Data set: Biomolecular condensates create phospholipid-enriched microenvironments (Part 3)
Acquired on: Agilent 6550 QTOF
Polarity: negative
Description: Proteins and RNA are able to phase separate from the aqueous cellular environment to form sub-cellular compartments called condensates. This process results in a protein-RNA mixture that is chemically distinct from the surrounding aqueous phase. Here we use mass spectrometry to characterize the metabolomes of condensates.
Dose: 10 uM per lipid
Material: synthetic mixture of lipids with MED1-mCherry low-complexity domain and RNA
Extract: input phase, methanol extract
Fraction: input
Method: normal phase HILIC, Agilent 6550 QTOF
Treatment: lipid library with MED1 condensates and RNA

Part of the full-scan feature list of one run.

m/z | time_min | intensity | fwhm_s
212.930 | 2.08 | 3.5e4 | 27
294.177 | 2.08 | 2.0e4 | 14
328.169 | 2.10 | 3.2e4 | 56
505.341 | 2.10 | 2.3e4 | 11
282.040 | 2.12 | 3.5e4 | 29
346.001 | 2.12 | 3.3e4 | 48
229.164 | 2.12 | 2.8e4 | 27
245.062 | 2.12 | 2.0e4 | 8
257.926 | 2.13 | 2.0e4 | 17
288.909 | 2.15 | 3.3e4 | 21
276.932 | 2.15 | 3.2e4 | 19
329.923 | 2.15 | 2.9e4 | 19
218.964 | 2.15 | 1.9e4 | 17
299.967 | 2.15 | 1.8e4 | 8
335.902 | 2.15 | 1.8e4 | 7
692.400 | 2.17 | 2.6e4 | 40
266.135 | 2.17 | 2.6e4 | 22
455.348 | 2.17 | 2.4e4 | 14
367.117 | 2.17 | 1.7e4 | 24
252.943 | 2.18 | 2.2e4 | 17
693.397 | 2.20 | 2.2e4 | 48
327.253 | 2.20 | 2.1e4 | 38
340.003 | 2.23 | 1.9e4 | 33
431.088 | 2.25 | 1.6e4 | 11
157.037 | 2.27 | 2.6e4 | 15
314.065 | 2.27 | 2.3e4 | 34
218.942 | 2.28 | 2.4e4 | 63
440.873 | 2.30 | 1.8e4 | 10
178.842 | 2.31 | 3.8e4 | 5
389.192 | 2.35 | 2.8e4 | 37
807.546 | 2.35 | 2.5e4 | 29
170.992 | 2.35 | 2.2e4 | 23
142.974 | 2.38 | 2.9e4 | 37
87.973 | 2.40 | 2.2e4 | 37
233.078 | 2.40 | 1.7e4 | 31
195.978 | 2.41 | 1.6e4 | 29
214.145 | 2.43 | 3.6e4 | 27
261.135 | 2.43 | 2.9e4 | 19
230.993 | 2.45 | 2.4e4 | 12
214.030 | 2.45 | 1.8e4 | 10
214.047 | 2.45 | 1.5e4 | 5
140.977 | 2.46 | 2.8e4 | 38
215.066 | 2.46 | 2.1e4 | 50
222.952 | 2.46 | 1.5e4 | 23
277.060 | 2.48 | 1.9e4 | 17
341.062 | 2.48 | 1.6e4 | 13
230.043 | 2.50 | 3.3e4 | 13
176.057 | 2.50 | 1.6e4 | 11
100.004 | 2.50 | 1.5e4 | 23
194.032 | 2.51 | 2.8e4 | 6
348.043 | 2.51 | 2.8e4 | 5
400.031 | 2.51 | 2.3e4 | 4
230.010 | 2.51 | 1.5e4 | 4
413.979 | 2.53 | 2.5e4 | 5
227.069 | 2.53 | 1.9e4 | 18
184.038 | 2.53 | 1.7e4 | 10
468.071 | 2.53 | 1.5e4 | 4
433.218 | 2.53 | 1.3e4 | 19
127.017 | 2.55 | 2.3e4 | 13
371.169 | 2.55 | 1.6e4 | 4
82.962 | 2.56 | 2.7e4 | 23
605.066 | 2.56 | 1.6e4 | 9
649.063 | 2.56 | 9.7e3 | 13
273.160 | 2.58 | 2.9e4 | 5
534.003 | 2.58 | 2.9e4 | 6
414.030 | 2.58 | 2.3e4 | 6
536.004 | 2.58 | 2.0e4 | 6
416.027 | 2.58 | 1.4e4 | 4
207.139 | 2.58 | 1.1e4 | 14
548.021 | 2.58 | 1.1e4 | 11
218.963 | 2.58 | 1.0e4 | 4
207.001 | 2.58 | 8.5e3 | 8
747.057 | 2.60 | 1.4e4 | 9
244.988 | 2.60 | 9.2e3 | 10
226.992 | 2.60 | 8.1e3 | 5
132.868 | 2.61 | 3.3e4 | 4
483.050 | 2.61 | 1.6e4 | 8
954.104 | 2.61 | 1.4e4 | 7
952.102 | 2.61 | 1.4e4 | 11
326.993 | 2.61 | 7.4e3 | 6
667.064 | 2.63 | 2.5e4 | 7
397.022 | 2.63 | 2.2e4 | 16
360.041 | 2.63 | 1.2e4 | 8
552.029 | 2.63 | 1.1e4 | 9
669.059 | 2.63 | 1.0e4 | 5
759.061 | 2.63 | 7.0e3 | 6
138.924 | 2.65 | 2.4e4 | 20
550.029 | 2.65 | 1.8e4 | 9
555.079 | 2.65 | 1.5e4 | 5
425.042 | 2.65 | 9.6e3 | 13
580.057 | 2.65 | 7.8e3 | 6
168.935 | 2.66 | 1.8e4 | 18
581.054 | 2.66 | 1.7e4 | 12
957.970 | 2.66 | 8.6e3 | 12
132.923 | 2.66 | 7.3e3 | 8
1159.146 | 2.68 | 1.1e4 | 6
599.051 | 2.68 | 8.9e3 | 6
96.922 | 2.69 | 3.3e4 | 48
802.091 | 2.69 | 2.9e4 | 8
220.006 | 2.69 | 1.9e4 | 7
351.205 | 2.69 | 1.8e4 | 6
1161.144 | 2.69 | 1.1e4 | 6
950.092 | 2.69 | 1.1e4 | 5
279.035 | 2.69 | 8.7e3 | 5
177.040 | 2.69 | 8.7e3 | 8
445.052 | 2.69 | 6.1e3 | 5
204.050 | 2.71 | 2.2e4 | 14
268.801 | 2.71 | 1.9e4 | 11
266.804 | 2.71 | 1.1e4 | 9
208.845 | 2.71 | 8.0e3 | 7
621.058 | 2.71 | 7.1e3 | 4
367.011 | 2.71 | 6.9e3 | 5
391.190 | 2.71 | 5.9e3 | 4
120.046 | 2.73 | 2.1e4 | 8
270.798 | 2.73 | 1.3e4 | 11
635.061 | 2.73 | 1.3e4 | 13
241.575 | 2.73 | 1.2e4 | 10
297.148 | 2.73 | 1.2e4 | 4
200.025 | 2.73 | 9.8e3 | 9
637.057 | 2.73 | 9.6e3 | 8
428.034 | 2.73 | 9.4e3 | 7
325.174 | 2.73 | 7.4e3 | 5
577.106 | 2.75 | 3.5e4 | 14
207.051 | 2.75 | 2.3e4 | 13
152.884 | 2.75 | 1.6e4 | 14
195.011 | 2.75 | 1.1e4 | 6
506.136 | 2.75 | 1.0e4 | 7
260.081 | 2.75 | 9.1e3 | 10
155.006 | 2.75 | 8.4e3 | 5
455.120 | 2.75 | 8.2e3 | 5
210.843 | 2.76 | 1.2e4 | 9
256.155 | 2.76 | 1.2e4 | 15
158.940 | 2.76 | 1.1e4 | 13
150.887 | 2.78 | 1.5e4 | 14
162.985 | 2.78 | 1.5e4 | 16
130.993 | 2.79 | 3.8e4 | 43
70.946 | 2.79 | 3.3e4 | 10
103.004 | 2.79 | 2.3e4 | 12
220.939 | 2.79 | 1.9e4 | 36
75.009 | 2.79 | 1.7e4 | 8
238.039 | 2.79 | 1.5e4 | 6
314.057 | 2.81 | 2.3e4 | 17
121.033 | 2.83 | 2.7e4 | 9
230.027 | 2.83 | 2.0e4 | 6
285.002 | 2.84 | 3.8e4 | 5
202.998 | 2.84 | 3.7e4 | 5
255.086 | 2.86 | 2.8e4 | 19
919.227 | 2.91 | 3.4e4 | 16
132.954 | 2.93 | 3.4e4 | 24
317.024 | 2.94 | 2.9e4 | 62
237.149 | 2.94 | 2.2e4 | 16
649.069 | 2.94 | 2.1e4 | 15
424.060 | 2.96 | 3.0e4 | 9
190.015 | 2.96 | 2.1e4 | 10
170.992 | 2.96 | 2.1e4 | 11
207.139 | 2.98 | 3.6e4 | 42
239.129 | 2.98 | 3.6e4 | 235
109.992 | 2.98 | 3.2e4 | 10
508.052 | 2.98 | 2.3e4 | 25
607.148 | 2.99 | 2.5e4 | 30
244.989 | 3.03 | 1.9e4 | 11
234.992 | 3.04 | 3.5e4 | 177
327.033 | 3.04 | 2.4e4 | 21
347.004 | 3.04 | 2.1e4 | 30
483.040 | 3.09 | 3.2e4 | 17
621.122 | 3.09 | 2.4e4 | 33
637.084 | 3.13 | 2.1e4 | 12
639.090 | 3.14 | 3.0e4 | 60
118.993 | 3.16 | 2.8e4 | 141
249.977 | 3.23 | 3.0e4 | 103
708.087 | 3.29 | 2.4e4 | 49
195.906 | 3.34 | 3.2e4 | 47
168.988 | 3.34 | 2.8e4 | 24
165.019 | 3.37 | 3.2e4 | 178
194.991 | 3.42 | 3.8e4 | 65
316.041 | 3.42 | 2.5e4 | 44
217.030 | 3.46 | 2.9e4 | 9
332.174 | 3.49 | 3.5e4 | 47
347.004 | 3.49 | 2.5e4 | 15
708.087 | 3.84 | 2.3e4 | 5
317.025 | 3.99 | 2.5e4 | 6
130.993 | 4.00 | 2.4e4 | 25
194.990 | 4.05 | 2.6e4 | 41
114.934 | 4.10 | 3.1e4 | 30
165.040 | 4.12 | 3.6e4 | 9
347.004 | 4.12 | 2.3e4 | 16
508.053 | 4.13 | 2.4e4 | 11
293.176 | 4.20 | 3.0e4 | 31
199.037 | 4.25 | 2.5e4 | 8
290.100 | 4.27 | 2.2e4 | 12
153.990 | 4.43 | 3.8e4 | 28
138.986 | 4.45 | 2.4e4 | 16
639.090 | 4.45 | 2.4e4 | 34
508.054 | 4.63 | 2.4e4 | 13
249.977 | 4.65 | 2.4e4 | 7
195.906 | 4.70 | 2.8e4 | 64
187.073 | 4.76 | 2.8e4 | 89
293.176 | 4.85 | 3.0e4 | 55
351.220 | 4.89 | 2.8e4 | 74
708.087 | 4.89 | 2.6e4 | 63
508.054 | 4.98 | 2.4e4 | 19
194.990 | 5.03 | 2.5e4 | 28
195.906 | 5.06 | 2.2e4 | 7
138.984 | 5.16 | 3.4e4 | 37
379.252 | 5.21 | 3.2e4 | 126
138.971 | 5.26 | 3.4e4 | 6
167.002 | 5.29 | 3.0e4 | 17
138.981 | 5.34 | 3.6e4 | 11
352.215 | 5.39 | 2.5e4 | 48
241.217 | 5.59 | 2.9e4 | 106
223.134 | 5.61 | 2.5e4 | 66
170.991 | 5.80 | 2.8e4 | 60
290.099 | 5.86 | 3.0e4 | 98
170.082 | 6.00 | 3.1e4 | 107
44.997 | 6.12 | 2.7e4 | 77
170.991 | 6.25 | 2.2e4 | 8
578.150 | 6.47 | 3.7e4 | 27
60.017 | 6.57 | 2.3e4 | 9
352.050 | 6.65 | 2.3e4 | 8
223.134 | 6.68 | 2.3e4 | 10
607.153 | 7.20 | 2.2e4 | 10
117.031 | 7.23 | 3.0e4 | 10
147.030 | 7.38 | 3.7e4 | 10
146.010 | 7.69 | 2.9e4 | 7
72.993 | 7.69 | 2.6e4 | 135
551.065 | 7.71 | 2.9e4 | 6
234.992 | 7.71 | 2.3e4 | 14
352.051 | 7.81 | 3.6e4 | 61
226.990 | 7.82 | 2.7e4 | 8
195.906 | 7.86 | 3.3e4 | 42
248.083 | 7.87 | 3.2e4 | 30
342.005 | 7.89 | 2.2e4 | 27
188.020 | 7.92 | 2.9e4 | 12
454.000 | 7.97 | 2.6e4 | 21
314.067 | 7.99 | 2.8e4 | 70
61.988 | 8.04 | 2.4e4 | 103
252.015 | 8.05 | 2.6e4 | 36
118.994 | 8.05 | 2.4e4 | 89
161.044 | 8.05 | 2.3e4 | 7
130.051 | 8.11 | 2.7e4 | 11
156.030 | 8.11 | 2.7e4 | 10
116.035 | 8.12 | 3.6e4 | 16
305.995 | 8.14 | 2.3e4 | 17
187.098 | 8.15 | 2.4e4 | 26
649.116 | 8.15 | 1.7e4 | 20
920.230 | 8.19 | 2.1e4 | 21
555.078 | 8.19 | 2.0e4 | 28
1255.280 | 8.19 | 1.2e4 | 10
183.004 | 8.22 | 1.5e4 | 31
92.996 | 8.22 | 1.2e4 | 70
708.086 | 8.24 | 2.4e4 | 99
238.985 | 8.24 | 1.7e4 | 75
317.014 | 8.24 | 1.3e4 | 8
270.252 | 8.24 | 1.1e4 | 70
963.190 | 8.24 | 8.8e3 | 8
235.993 | 8.25 | 3.7e4 | 20
89.024 | 8.25 | 3.6e4 | 21
331.948 | 8.25 | 1.7e4 | 6
192.992 | 8.25 | 1.5e4 | 73
386.974 | 8.25 | 1.5e4 | 7
401.301 | 8.25 | 1.1e4 | 5
71.014 | 8.27 | 3.3e4 | 14
251.129 | 8.27 | 2.1e4 | 75
297.280 | 8.27 | 1.8e4 | 73
658.063 | 8.27 | 1.3e4 | 12
87.009 | 8.27 | 1.1e4 | 10
325.311 | 8.27 | 1.0e4 | 12
314.966 | 8.29 | 3.6e4 | 12
287.922 | 8.29 | 1.7e4 | 11
144.961 | 8.29 | 1.3e4 | 7
211.134 | 8.29 | 1.3e4 | 71
328.985 | 8.29 | 1.3e4 | 4
157.089 | 8.29 | 1.0e4 | 7
649.108 | 8.30 | 1.6e4 | 10
255.008 | 8.30 | 1.0e4 | 11
228.205 | 8.32 | 1.5e4 | 73
314.927 | 8.32 | 1.4e4 | 17
650.095 | 8.32 | 1.3e4 | 14
980.017 | 8.32 | 9.8e3 | 14
209.012 | 8.34 | 3.2e4 | 9
199.170 | 8.34 | 2.8e4 | 85
225.009 | 8.34 | 2.4e4 | 14
342.943 | 8.34 | 1.4e4 | 8
220.989 | 8.35 | 2.6e4 | 143
136.993 | 8.35 | 2.5e4 | 12
282.119 | 8.35 | 1.9e4 | 16
163.024 | 8.35 | 1.2e4 | 13
210.993 | 8.35 | 1.2e4 | 9
285.006 | 8.35 | 1.1e4 | 9
129.056 | 8.35 | 1.1e4 | 14
170.992 | 8.37 | 2.8e4 | 122
665.213 | 8.37 | 1.4e4 | 20
130.052 | 8.37 | 1.1e4 | 7
275.165 | 8.37 | 9.3e3 | 10
337.206 | 8.37 | 8.5e3 | 8
147.030 | 8.39 | 2.8e4 | 11
193.087 | 8.39 | 2.8e4 | 120
239.129 | 8.39 | 2.8e4 | 118
143.108 | 8.39 | 2.5e4 | 76
277.180 | 8.39 | 2.3e4 | 77
326.029 | 8.39 | 2.2e4 | 84
234.158 | 8.39 | 2.0e4 | 74
508.053 | 8.39 | 1.9e4 | 79
182.994 | 8.39 | 1.8e4 | 7
213.186 | 8.39 | 1.8e4 | 72
262.955 | 8.39 | 1.7e4 | 7
323.189 | 8.39 | 1.7e4 | 72
236.138 | 8.39 | 1.5e4 | 71
308.186 | 8.39 | 1.4e4 | 72
148.955 | 8.39 | 1.2e4 | 6
141.017 | 8.40 | 3.3e4 | 138
234.992 | 8.40 | 2.9e4 | 122
100.004 | 8.40 | 2.3e4 | 82
130.993 | 8.40 | 2.2e4 | 84
165.022 | 8.40 | 2.0e4 | 29
353.214 | 8.40 | 1.8e4 | 50
365.236 | 8.40 | 1.5e4 | 70
310.174 | 8.40 | 1.4e4 | 72
241.005 | 8.40 | 1.1e4 | 5
176.999 | 8.40 | 1.0e4 | 13
509.012 | 8.40 | 9.8e3 | 10
235.925 | 8.40 | 9.1e3 | 12
418.074 | 8.42 | 1.9e4 | 77
238.984 | 8.42 | 1.5e4 | 8
287.953 | 8.42 | 1.4e4 | 14
253.144 | 8.42 | 1.1e4 | 11
517.040 | 8.42 | 1.0e4 | 6
208.935 | 8.44 | 1.8e4 | 7
311.295 | 8.44 | 1.3e4 | 72
347.005 | 8.44 | 1.2e4 | 15
269.139 | 8.44 | 1.1e4 | 14
181.025 | 8.45 | 1.2e4 | 33
430.835 | 8.45 | 1.2e4 | 6
259.004 | 8.47 | 1.5e4 | 71
161.044 | 8.47 | 1.4e4 | 4
250.004 | 8.47 | 1.4e4 | 15
329.023 | 8.47 | 1.3e4 | 5
405.015 | 8.47 | 1.2e4 | 57
204.052 | 8.48 | 3.8e4 | 7
146.045 | 8.48 | 3.0e4 | 8
267.014 | 8.48 | 2.5e4 | 96
244.989 | 8.48 | 2.2e4 | 77
204.016 | 8.48 | 2.0e4 | 9
333.030 | 8.48 | 1.8e4 | 19
372.016 | 8.48 | 1.7e4 | 23
317.021 | 8.48 | 1.6e4 | 64
39.004 | 8.48 | 1.5e4 | 72
142.995 | 8.48 | 1.4e4 | 71
178.072 | 8.48 | 1.4e4 | 10
171.911 | 8.48 | 1.3e4 | 61
207.003 | 8.48 | 1.2e4 | 71
709.081 | 8.48 | 1.1e4 | 47
173.082 | 8.50 | 3.0e4 | 20
234.005 | 8.50 | 2.0e4 | 33
270.990 | 8.50 | 1.8e4 | 76
186.041 | 8.50 | 1.7e4 | 7
285.003 | 8.50 | 1.6e4 | 71
140.988 | 8.50 | 1.3e4 | 68
254.009 | 8.50 | 1.1e4 | 8
376.997 | 8.50 | 1.1e4 | 40
289.961 | 8.52 | 3.1e4 | 11
276.997 | 8.52 | 2.0e4 | 74
336.041 | 8.52 | 1.5e4 | 21
725.093 | 8.52 | 1.3e4 | 5
352.037 | 8.52 | 1.3e4 | 6
241.005 | 8.52 | 1.1e4 | 32
325.014 | 8.52 | 1.0e4 | 8
284.011 | 8.52 | 1.0e4 | 20
226.994 | 8.54 | 1.9e4 | 74
316.035 | 8.54 | 1.3e4 | 22
246.990 | 8.54 | 1.3e4 | 6
200.004 | 8.54 | 1.0e4 | 5
288.004 | 8.55 | 3.7e4 | 12
370.053 | 8.55 | 3.0e4 | 14
433.015 | 8.55 | 2.0e4 | 20
441.006 | 8.55 | 1.1e4 | 9
412.027 | 8.55 | 1.1e4 | 27
419.018 | 8.55 | 9.2e3 | 19
381.012 | 8.55 | 9.2e3 | 38
240.013 | 8.55 | 8.5e3 | 11
443.016 | 8.55 | 7.7e3 | 39
823.061 | 8.55 | 7.6e3 | 7
216.011 | 8.55 | 7.3e3 | 14
830.521 | 8.57 | 1.8e4 | 10
165.020 | 8.57 | 1.7e4 | 52
530.994 | 8.57 | 1.5e4 | 13
197.020 | 8.57 | 1.4e4 | 14
231.006 | 8.57 | 1.3e4 | 15
289.005 | 8.57 | 1.3e4 | 18
509.007 | 8.57 | 1.3e4 | 25
146.989 | 8.57 | 1.1e4 | 50
275.008 | 8.57 | 1.1e4 | 27
545.016 | 8.57 | 8.0e3 | 16
312.016 | 8.57 | 7.4e3 | 10
495.019 | 8.57 | 7.3e3 | 16
581.020 | 8.57 | 7.1e3 | 8
567.017 | 8.57 | 6.7e3 | 11
226.003 | 8.58 | 1.6e4 | 29
469.018 | 8.58 | 1.6e4 | 19
182.013 | 8.58 | 1.4e4 | 38
